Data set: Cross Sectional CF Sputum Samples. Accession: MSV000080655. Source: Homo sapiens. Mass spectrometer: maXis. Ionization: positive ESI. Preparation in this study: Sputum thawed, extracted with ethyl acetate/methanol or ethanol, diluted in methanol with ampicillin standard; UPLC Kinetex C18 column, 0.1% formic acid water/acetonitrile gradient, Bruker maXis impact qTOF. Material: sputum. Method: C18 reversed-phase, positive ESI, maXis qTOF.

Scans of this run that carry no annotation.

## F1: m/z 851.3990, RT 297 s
strong (>30%): 437.1864 438.1899
medium (5-30%): 808.0016 419.2444 439.1912 119.0538 374.0485 397.1878 352.1479 104.0143 160.9913 115.8890 282.1645 418.2482

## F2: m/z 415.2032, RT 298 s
strong (>30%): 119.0541
medium (5-30%): 107.0502 120.0557 107.0164 78.9132 190.9412 324.1759 84.0962 147.0963 159.0495 184.9206 219.1526 211.0809 117.0349

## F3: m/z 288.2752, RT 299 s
strong (>30%): 268.2476 288.2756 269.2499 271.2663 100.0428 270.2623
medium (5-30%): 226.2330 106.0522 286.2571 201.1681 223.2442 191.9452 186.1880 170.1259

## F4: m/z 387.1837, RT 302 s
strong (>30%): 174.9914 331.1170 275.0551
medium (5-30%): 332.1237 175.9925 227.0299 231.0648 276.0525 176.9988 186.1147 95.0490 181.0129 84.0086 101.0183

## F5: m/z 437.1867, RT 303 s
strong (>30%): 437.1852
medium (5-30%): 303.1088 304.1124
weak (<5%): 154.9835 259.0766 113.0952 107.0547 303.1588 98.9424 283.1803 322.8349 358.1343 155.9777 263.1242

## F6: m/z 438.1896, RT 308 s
strong (>30%): 438.1887
medium (5-30%): 303.1047 217.1962 119.0538 415.1070 134.9736 344.2831 214.1538 262.9663 303.1566 120.0567 95.0549 231.9450 436.3777

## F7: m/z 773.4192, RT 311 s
strong (>30%): 437.1862
medium (5-30%): 438.1893 184.0507 439.1872 119.0548 360.2363 360.3272 357.1927 168.0808
weak (<5%): 729.4872 212.9712 262.1963 437.2917 631.8270

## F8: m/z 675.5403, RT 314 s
strong (>30%): 184.0509 359.2032
medium (5-30%): 437.1824 337.0933 185.0570 188.0839 264.1090 361.2753 86.0610 365.1208 181.8031 186.0553 138.0238 268.8569

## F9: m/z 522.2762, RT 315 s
strong (>30%): 337.2624 184.0494
medium (5-30%): 107.0516 95.0478 338.2675 263.2215 98.9464 129.0387 109.0662 135.0868 133.0689 147.9729 104.0731 125.0618

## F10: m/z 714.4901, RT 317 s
strong (>30%): 282.2639
medium (5-30%): 283.2669 300.2749 264.2505
weak (<5%): 252.2510 265.2364 119.0528 301.2834 211.1888 284.2708

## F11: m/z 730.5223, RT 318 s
strong (>30%): 316.3079 317.3120
medium (5-30%): 437.1898 184.0530 438.1796 314.2937 318.3250 315.3040 315.1760 337.2601 272.2346 261.8101 136.0546 115.0449

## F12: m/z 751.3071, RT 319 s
strong (>30%): 437.1860 337.0937
medium (5-30%): 438.1883 338.0953 439.1924 339.0990 184.0510
weak (<5%): 361.2554 338.2905 336.2107 339.2338 335.2037 542.3313 362.2661

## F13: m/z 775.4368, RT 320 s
strong (>30%): 361.2250 437.1836
medium (5-30%): 359.2061 362.2264 438.1867 184.0502 363.2316 360.2129 542.3210 437.2399 119.0534 365.1238
weak (<5%): 343.2162 439.1883

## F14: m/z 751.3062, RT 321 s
strong (>30%): 437.1865
medium (5-30%): 438.1892 338.2911 337.0921 439.1872
weak (<5%): 338.0956 184.0514 339.2943 175.1284

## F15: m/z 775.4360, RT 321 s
strong (>30%): 437.1869 361.2236
medium (5-30%): 362.2228 438.1926 316.3079 184.0526 359.2102 772.5518 185.0535 772.6005 631.5675 435.2238 361.3052 278.1047

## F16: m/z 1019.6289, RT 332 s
strong (>30%): 496.3346 497.3373
medium (5-30%): 518.3177 184.0494 519.3156 498.3349
weak (<5%): 104.0726 568.2634 1015.6812 520.3226 518.3923 478.3219 524.2814 1017.6924

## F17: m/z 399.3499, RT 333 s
strong (>30%): 296.2811
medium (5-30%): 297.2841 84.9941 125.0473 295.8277 99.0830 298.2930 384.3417 95.0510 81.0744 87.0062 152.0863 179.1321 98.9464

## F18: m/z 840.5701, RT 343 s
strong (>30%): 544.3339
medium (5-30%): 545.3340 184.0541 104.0742 140.0392 485.2580 529.2495 121.9755 136.0637 604.2866 722.5412 653.5573 530.2376 327.2936

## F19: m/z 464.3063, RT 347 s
strong (>30%): 292.2843 310.2979
medium (5-30%): 311.2986 293.2958 464.3080 390.2685 309.1521 242.2640 294.2925 167.0179 110.0664 142.0068 109.0631 187.0789

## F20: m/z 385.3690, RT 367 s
strong (>30%): 324.3129 119.0531
medium (5-30%): 325.3126 366.3588 324.1650 107.0498 133.0721 111.0512 267.2617 109.0340 186.0632 298.2668 340.3327 213.1453

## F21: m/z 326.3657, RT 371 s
strong (>30%): 326.3647 186.1965
medium (5-30%): 187.2049 268.2639 268.2379 254.2419 134.8374 114.0681 187.0573 228.7376 184.1867 286.2898 307.2886
weak (<5%): 96.0405

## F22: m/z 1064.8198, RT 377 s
strong (>30%): 725.5560 766.5710 184.0528 767.5713 726.5577 520.5010 768.5842
medium (5-30%): 769.5854 703.5723 521.4996 727.5573 770.5802 185.0504 771.5554

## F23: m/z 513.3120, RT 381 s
strong (>30%): 341.2936
medium (5-30%): 342.2901 81.0295 270.2599 172.9997 154.9826 264.2545 109.0384 98.9553 172.0820 95.0472 233.0942 257.1700 109.0695

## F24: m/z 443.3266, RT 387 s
strong (>30%): 443.3267 171.1141
medium (5-30%): 185.1293 436.8347 201.1485 122.0744 150.9482 121.0506 158.0456 287.3508 347.2368 394.8337 84.9940 172.1157

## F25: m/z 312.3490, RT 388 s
strong (>30%): 312.3506
medium (5-30%): 148.0576 125.0250 97.0389 173.0874 91.0193 175.1206 189.0940 256.0965 167.0643 210.0020 119.0527 131.0295 153.0441

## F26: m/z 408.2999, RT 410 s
strong (>30%): 250.1619 236.1407 178.0959 266.1580 108.0047
medium (5-30%): 93.9897 192.1163 251.1640 206.1307 85.1060 150.0544 248.1475 147.0893 241.0345

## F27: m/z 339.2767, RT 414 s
strong (>30%): 339.2719 255.1033 85.0620 214.0820 304.1225 109.0654 254.1250 149.0636 296.1476 229.1381 296.3136 202.9859 226.2341 173.1296

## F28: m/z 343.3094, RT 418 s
strong (>30%): 341.3832
medium (5-30%): 83.0526 340.3912 296.2766 93.0300 240.2140 297.3168 324.3051 221.0930 298.2740 95.0472 223.0633 203.0565 210.0972

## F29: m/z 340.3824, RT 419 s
strong (>30%): 340.3826
medium (5-30%): 324.3110 338.3264
weak (<5%): 77.0010 95.0530 67.9697 320.1548 312.0642 149.0683 109.0425 325.3275 284.2791 172.0559 109.0674

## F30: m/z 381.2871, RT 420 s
strong (>30%): 98.0209 279.1471 253.2477 180.9757 186.2029 148.0384 310.3072 296.2723 172.1145 305.1562 317.2056 338.3374 117.0005 282.2614

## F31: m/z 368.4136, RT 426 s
strong (>30%): 368.4131
medium (5-30%): 119.0527 246.1291 88.9930 260.2141 121.0703 147.0923 97.0291 149.1071 365.8125 109.0663 313.1678 301.2893 131.0500

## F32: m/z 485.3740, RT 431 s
strong (>30%): 485.3745
medium (5-30%): 241.1964 254.2644 270.2581 341.3280 478.7722 219.1670
weak (<5%): 316.1726 243.2092 124.9874 271.3043 447.0868 184.8668 258.2680

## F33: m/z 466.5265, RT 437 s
strong (>30%): 466.5256
medium (5-30%): 242.2689 184.9286 240.2476 245.9074 109.0693 83.0471 169.0669 447.2751 173.1056 244.2438 329.2207 125.0627 137.1048

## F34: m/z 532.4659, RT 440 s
strong (>30%): 532.4645
medium (5-30%): 143.0587 495.2849 157.0600 247.2222
weak (<5%): 96.0113 175.0761 168.0347 257.2530 292.2245 325.1507 104.0732 173.0772 195.0763

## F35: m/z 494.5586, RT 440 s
strong (>30%): 494.5624 264.2513 492.3969
medium (5-30%): 236.2186 283.2645 270.2705 239.0969 123.0873 332.4105 198.0981 149.0004 306.1191 174.9919 265.8341

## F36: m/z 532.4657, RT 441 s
strong (>30%): 532.4636 495.2936
medium (5-30%): 361.1826 473.3070 473.8088 342.0922 300.1724 315.2577 209.0899 519.4044 419.2444 449.4058 301.1238 518.3312

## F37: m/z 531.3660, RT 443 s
strong (>30%): 305.1168 417.2426 195.0790 495.2887 473.3169 361.1880 362.1850 528.4279 160.1020 472.4293 481.7387 341.3020 229.1739 413.2543

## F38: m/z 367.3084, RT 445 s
strong (>30%): 81.0297 175.1205 158.0907 107.0561 109.0715 161.1099 282.3083 118.0309 188.0784 93.0358 95.0500 294.1373 131.0660 159.0872

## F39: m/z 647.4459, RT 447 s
strong (>30%): 647.4490
medium (5-30%): 213.0554 535.3179 536.3261 537.3333 214.0612 235.0465 184.0515 146.9905 645.4786 519.3733 394.3292 80.0126 461.2412

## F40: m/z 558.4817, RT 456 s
strong (>30%): 558.4814
medium (5-30%): 270.2604 555.5519 216.9094 239.1245 284.2422 102.0584 481.2502 556.5432 289.1670 268.2608 474.3282 314.0938 184.0566

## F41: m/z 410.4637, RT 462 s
strong (>30%): 410.4621
medium (5-30%): 230.9199 168.9922 130.9704 388.2805 116.9532 184.0504 245.0574 339.2961 86.0553 193.0268 262.2385 110.0728 271.1012

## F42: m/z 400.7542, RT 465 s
strong (>30%): 184.0501
medium (5-30%): 273.9859 142.9706 204.0179 264.2672 238.0578 385.9724 240.0752 193.0100 337.1642 392.2506 86.0571 184.0942 187.0056

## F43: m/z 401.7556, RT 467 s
strong (>30%): 184.0505 124.9698
medium (5-30%): 185.0527 370.2363 265.2571 255.9891 169.0024 208.0503 251.0849 296.1249 259.9799 313.0164 256.1156 212.9539

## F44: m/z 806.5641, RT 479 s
strong (>30%): 184.0503
medium (5-30%): 432.8180 497.7517 473.7567 229.1227 147.0794 185.0532 342.1950 215.1221 84.0579 519.0054 313.2557 354.2101 109.0653
